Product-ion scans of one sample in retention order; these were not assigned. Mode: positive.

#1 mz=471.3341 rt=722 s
strong (>30%): 471.331
medium (5-30%): 469.312

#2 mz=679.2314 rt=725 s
strong (>30%): 677.409
medium (5-30%): 81.039 157.110 158.970 380.257 380.751 389.258 409.275 410.270 438.291 447.301 467.319 467.823 496.329 496.837 525.353 554.375 554.875 583.404 583.899 612.414 612.924 641.447 675.945 676.454 676.965 677.222 677.717

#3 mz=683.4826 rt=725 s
strong (>30%): 680.466 680.720 680.973 681.221
medium (5-30%): 175.142 226.958 362.824 380.249 421.283 447.294 487.326 496.333 511.349 554.378 554.875 583.906 680.232 680.880 681.140 681.472 681.730 681.799 681.974
weak (<5%): 430.816 438.789 467.305 505.336 521.317

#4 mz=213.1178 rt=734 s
strong (>30%): 213.118
medium (5-30%): 173.098
weak (<5%): 119.066

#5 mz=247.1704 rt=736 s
strong (>30%): 124.093
medium (5-30%): 107.066 148.092 165.119
weak (<5%): 83.068 125.097 189.119

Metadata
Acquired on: impact
Study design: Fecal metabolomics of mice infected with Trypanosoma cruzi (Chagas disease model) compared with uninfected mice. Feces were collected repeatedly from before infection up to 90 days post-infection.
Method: LC-MS C18 positive ESI, maXis Impact
Run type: blank
